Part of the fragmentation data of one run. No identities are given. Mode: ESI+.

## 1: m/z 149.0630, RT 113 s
mass/charge | Int.
105.032 | 100
132.002 | 46
131.048 | 33

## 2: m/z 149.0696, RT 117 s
mass/charge | Int.
105.030 | 100
126.022 | 48
106.035 | 37

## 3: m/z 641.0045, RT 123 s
mass/charge | Int.
622.017 | 100
602.020 | 92
370.940 | 90
374.064 | 80
536.531 | 77
638.318 | 77
159.091 | 75
637.316 | 73
221.017 | 70
512.074 | 65
583.004 | 65
326.106 | 60
275.990 | 55
621.208 | 55
625.046 | 55
639.188 | 55
302.140 | 52
369.072 | 52
393.059 | 52
207.065 | 50
311.310 | 50
342.086 | 50

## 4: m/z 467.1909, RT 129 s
mass/charge | Int.
467.191 | 100
465.214 | 7
231.069 | 6
232.112 | 6
352.180 | 6
304.082 | 5
187.112 | 5
233.076 | 5
325.125 | 5
345.098 | 5
403.095 | 5
344.171 | 5
464.734 | 5
207.164 | 5
464.170 | 4
252.115 | 4
141.017 | 4
253.079 | 4
436.104 | 4
439.197 | 4
337.110 | 4
240.100 | 4

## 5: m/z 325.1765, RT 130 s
mass/charge | Int.
325.176 | 100
207.113 | 17
189.100 | 3
208.113 | 3
225.126 | 3
323.118 | 3
280.172 | 2
323.148 | 2
221.157 | 2
306.070 | 2
282.063 | 2
305.147 | 2
113.067 | 1
163.087 | 1
241.080 | 1
201.056 | 1
201.135 | 1
233.075 | 1
261.021 | 1
167.068 | 1
314.109 | 1
305.379 | 1

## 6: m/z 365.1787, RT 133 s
mass/charge | Int.
365.177 | 100
347.170 | 18
243.104 | 15
355.692 | 14
363.128 | 13
285.103 | 10
225.145 | 10
313.161 | 10
120.074 | 8
202.049 | 8
311.671 | 8
267.044 | 7
345.091 | 7
249.991 | 7
264.130 | 7
301.024 | 7
133.052 | 7
285.060 | 7
150.051 | 6
342.003 | 6
347.102 | 6
167.067 | 6

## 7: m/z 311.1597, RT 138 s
mass/charge | Int.
309.181 | 100
311.161 | 70
209.128 | 20
309.130 | 13
199.104 | 9
211.109 | 8
201.093 | 6
249.074 | 6
256.091 | 6
291.177 | 6
99.043 | 6
86.093 | 6
185.102 | 6
195.063 | 5
246.218 | 5
250.088 | 5
147.088 | 5
207.069 | 5
219.047 | 5
242.061 | 5
301.255 | 5
131.090 | 4

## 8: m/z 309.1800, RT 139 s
mass/charge | Int.
309.180 | 100
209.125 | 11
307.166 | 7
268.019 | 6
134.070 | 5
185.079 | 5
80.939 | 5
221.111 | 5
116.063 | 5
149.050 | 5
175.116 | 5
274.104 | 5
196.105 | 4
210.129 | 4
206.062 | 4
307.226 | 4
277.110 | 4
238.052 | 3
293.111 | 3
264.077 | 3
307.123 | 3
207.089 | 3

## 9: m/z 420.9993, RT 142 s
mass/charge | Int.
421.002 | 100
419.008 | 47
238.986 | 18
221.019 | 17
240.982 | 12
180.991 | 11
419.195 | 11
246.142 | 8
355.115 | 7
403.127 | 7
82.063 | 6
276.959 | 6
325.075 | 6
245.111 | 6
335.018 | 6
419.166 | 6
125.056 | 6
262.124 | 6
396.191 | 5
365.133 | 5
418.930 | 5
96.076 | 5

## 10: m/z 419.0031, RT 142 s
mass/charge | Int.
419.008 | 100
221.021 | 21
238.986 | 13
219.016 | 10
326.983 | 8
240.983 | 8
338.105 | 6
417.173 | 6
121.004 | 5
417.000 | 5
201.001 | 5
233.073 | 5
403.186 | 5
274.960 | 5
99.089 | 5
227.013 | 5
331.045 | 5
417.208 | 5
327.983 | 4
329.171 | 4
332.661 | 4
373.236 | 4

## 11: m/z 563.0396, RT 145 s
mass/charge | Int.
293.016 | 100
294.018 | 14
271.038 | 12
295.008 | 11
156.014 | 10
561.300 | 7
556.276 | 6
334.056 | 5
279.117 | 4
293.849 | 4
395.024 | 4
270.999 | 4
337.108 | 4
409.988 | 4
458.246 | 4
545.255 | 4
260.090 | 4
432.143 | 4
546.189 | 4
560.229 | 4
560.794 | 4
302.096 | 4

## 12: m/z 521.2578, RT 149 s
mass/charge | Int.
521.256 | 100
337.112 | 12
489.152 | 5
419.048 | 5
402.033 | 5
310.098 | 5
168.073 | 5
422.834 | 5
269.159 | 4
519.168 | 4
519.259 | 4
363.423 | 4
392.111 | 4
404.077 | 4
384.166 | 4
389.112 | 4
429.505 | 4
502.274 | 4
182.078 | 4
519.227 | 4
302.214 | 4
402.124 | 4

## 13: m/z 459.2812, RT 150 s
mass/charge | Int.
459.285 | 100
89.058 | 65
133.084 | 57
177.110 | 21
178.116 | 17
457.236 | 16
221.135 | 14
327.211 | 13
275.095 | 13
344.182 | 13
457.276 | 13
456.246 | 12
275.157 | 11
419.090 | 10
163.118 | 10
220.073 | 9
181.050 | 9
117.089 | 9
134.088 | 9
247.080 | 8
449.916 | 8
175.095 | 8

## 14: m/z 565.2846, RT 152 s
mass/charge | Int.
565.281 | 100
337.106 | 29
563.140 | 10
338.112 | 6
249.073 | 5
343.100 | 5
215.160 | 4
231.054 | 4
485.155 | 4
506.159 | 4
220.032 | 3
418.233 | 3
543.073 | 3
563.244 | 3
527.158 | 3
397.188 | 3
322.659 | 3
326.025 | 3
405.134 | 3
338.067 | 3
386.130 | 3
390.142 | 3

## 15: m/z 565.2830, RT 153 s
mass/charge | Int.
565.285 | 100
337.104 | 36
563.133 | 17
563.171 | 12
338.109 | 9
563.222 | 9
562.001 | 8
303.055 | 8
547.241 | 6
339.117 | 6
527.162 | 6
285.076 | 6
517.189 | 6
248.092 | 6
466.121 | 6
232.070 | 5
364.088 | 5
277.044 | 5
414.216 | 5
563.085 | 5
377.170 | 5
194.117 | 5

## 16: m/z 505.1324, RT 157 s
mass/charge | Int.
505.131 | 100
484.203 | 14
209.051 | 13
503.229 | 12
337.106 | 11
486.170 | 11
265.141 | 11
372.076 | 11
129.071 | 11
497.206 | 10
267.151 | 9
133.102 | 9
261.145 | 9
375.196 | 9
502.069 | 9
397.059 | 8
450.274 | 8
470.164 | 8
210.162 | 7
373.103 | 7
439.283 | 7
453.066 | 7

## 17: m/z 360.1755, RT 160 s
mass/charge | Int.
360.176 | 100
135.037 | 17
232.121 | 10
275.090 | 10
358.169 | 10
343.143 | 9
330.996 | 8
89.053 | 7
213.121 | 7
250.052 | 7
147.054 | 7
207.101 | 7
137.053 | 7
282.064 | 7
341.167 | 7
133.058 | 6
299.193 | 6
305.212 | 6
315.142 | 6
338.174 | 6
339.131 | 6
223.107 | 6

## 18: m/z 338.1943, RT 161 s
mass/charge | Int.
303.293 | 100
336.148 | 90
89.056 | 86
338.196 | 75
315.161 | 67
175.113 | 63
308.991 | 63
292.132 | 61
320.153 | 59
176.094 | 53
305.034 | 53
169.102 | 51
196.095 | 49
276.152 | 49
294.096 | 49
313.234 | 49
321.121 | 49
336.306 | 47
166.085 | 45
195.013 | 45
214.123 | 45
247.071 | 45

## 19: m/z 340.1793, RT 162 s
mass/charge | Int.
338.105 | 100
340.179 | 40
181.053 | 7
337.670 | 7
179.123 | 6
274.071 | 6
111.080 | 6
159.115 | 6
163.080 | 6
121.064 | 6
268.093 | 6
291.093 | 6
187.002 | 5
237.094 | 5
254.072 | 5
330.194 | 5
338.677 | 5
250.126 | 5
268.992 | 5
171.063 | 4
300.109 | 4
197.115 | 4

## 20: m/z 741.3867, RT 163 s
mass/charge | Int.
741.389 | 100
200.134 | 7
393.125 | 6
738.560 | 6
558.633 | 6
315.692 | 5
332.090 | 5
151.121 | 5
195.117 | 5
337.995 | 5
348.654 | 5
452.150 | 5
708.809 | 5
413.491 | 5
694.349 | 5
291.083 | 5
307.152 | 5
450.186 | 5
206.081 | 5
612.164 | 5
730.335 | 5
435.139 | 4

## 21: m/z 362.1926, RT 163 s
mass/charge | Int.
362.191 | 100
220.103 | 5
99.048 | 4
163.078 | 4
318.733 | 4
332.148 | 4
340.031 | 4
240.040 | 4
307.198 | 4
354.721 | 4
241.138 | 3
299.157 | 3
335.143 | 3
225.117 | 3
343.126 | 3
175.096 | 3
255.029 | 3
338.145 | 3
166.089 | 3
167.034 | 3
291.074 | 3
343.840 | 3

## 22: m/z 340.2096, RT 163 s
mass/charge | Int.
338.107 | 100
177.115 | 15
89.057 | 14
165.078 | 10
292.292 | 10
146.091 | 9
241.055 | 9
246.076 | 9
183.081 | 9
189.098 | 9
133.085 | 8
281.135 | 8
164.105 | 8
224.097 | 7
265.124 | 7
315.179 | 7
265.148 | 7
201.026 | 7
139.041 | 6
324.138 | 6
134.030 | 6
321.130 | 6

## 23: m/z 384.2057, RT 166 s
mass/charge | Int.
384.205 | 100
382.193 | 12
188.123 | 7
381.696 | 7
263.158 | 5
253.132 | 4
205.122 | 4
362.330 | 4
168.101 | 4
331.098 | 4
167.095 | 4
312.017 | 4
349.097 | 4
382.126 | 4
373.170 | 3
382.228 | 3
153.083 | 3
191.121 | 3
192.098 | 3
352.118 | 3
252.010 | 3
348.169 | 3

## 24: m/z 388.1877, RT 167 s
mass/charge | Int.
388.185 | 100
386.210 | 16
112.083 | 11
138.093 | 11
336.052 | 11
329.119 | 11
358.999 | 11
219.112 | 10
365.916 | 9
168.083 | 9
353.157 | 9
133.059 | 8
370.182 | 8
216.077 | 8
258.111 | 8
203.068 | 8
191.069 | 7
210.032 | 7
123.079 | 7
171.058 | 7
245.063 | 7
371.175 | 7

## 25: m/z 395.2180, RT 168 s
mass/charge | Int.
211.090 | 100
188.100 | 79
393.226 | 76
133.080 | 72
277.148 | 63
121.063 | 54
166.095 | 50
375.161 | 47
207.106 | 44
234.108 | 43
379.191 | 43
360.772 | 42
111.035 | 40
261.046 | 40
348.091 | 40
362.881 | 40
370.661 | 40
381.186 | 40
393.187 | 40
205.089 | 39
236.133 | 39
254.075 | 39

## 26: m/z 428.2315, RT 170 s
mass/charge | Int.
428.230 | 100
417.882 | 8
355.081 | 7
426.224 | 7
305.184 | 6
254.142 | 5
271.043 | 5
303.132 | 5
335.064 | 5
417.749 | 5
313.060 | 5
233.113 | 4
426.196 | 4
159.115 | 4
107.038 | 4
331.339 | 4
194.080 | 4
327.072 | 4
352.084 | 4
381.187 | 4
391.989 | 4
178.034 | 4

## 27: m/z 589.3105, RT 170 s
mass/charge | Int.
589.313 | 100
586.289 | 10
578.326 | 7
337.112 | 7
578.814 | 6
542.181 | 5
365.149 | 5
99.990 | 5
587.338 | 5
429.112 | 4
586.808 | 4
586.096 | 4
89.053 | 4
305.158 | 4
428.069 | 4
507.556 | 4
540.245 | 4
558.204 | 4
564.301 | 4
156.072 | 4
345.115 | 4
345.179 | 4

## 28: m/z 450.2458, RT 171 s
mass/charge | Int.
450.243 | 100
447.736 | 12
448.230 | 8
439.239 | 4
123.042 | 3
305.178 | 3
166.092 | 3
303.240 | 3
181.170 | 3
145.071 | 3
205.065 | 3
257.073 | 3
448.303 | 3
434.253 | 3
232.127 | 3
324.108 | 3
331.142 | 3
284.186 | 3
294.071 | 3
305.076 | 3
309.050 | 3
162.090 | 3

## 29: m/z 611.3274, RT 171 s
mass/charge | Int.
611.328 | 100
609.326 | 43
608.322 | 25
608.821 | 12
484.230 | 9
344.186 | 7
609.186 | 7
600.339 | 7
149.063 | 5
228.131 | 5
343.166 | 5
237.097 | 5
143.110 | 5
300.125 | 5
522.550 | 4
560.513 | 4
579.322 | 4
247.057 | 4
387.106 | 4
301.084 | 4
353.049 | 4
452.744 | 4

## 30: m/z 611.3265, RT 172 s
mass/charge | Int.
611.328 | 100
609.341 | 30
239.153 | 17
89.056 | 15
609.241 | 13
608.846 | 11
608.240 | 11
133.085 | 9
608.315 | 9
468.251 | 8
608.808 | 8
365.141 | 8
177.109 | 7
608.349 | 7
365.064 | 7
552.273 | 7
181.055 | 6
210.113 | 6
221.167 | 6
263.112 | 6
301.098 | 6
338.200 | 6

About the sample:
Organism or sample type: Homo sapiens
Instrument: maXis
Clinical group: healthy
Material: feces
Dataset: DrugMetabolism
Accession: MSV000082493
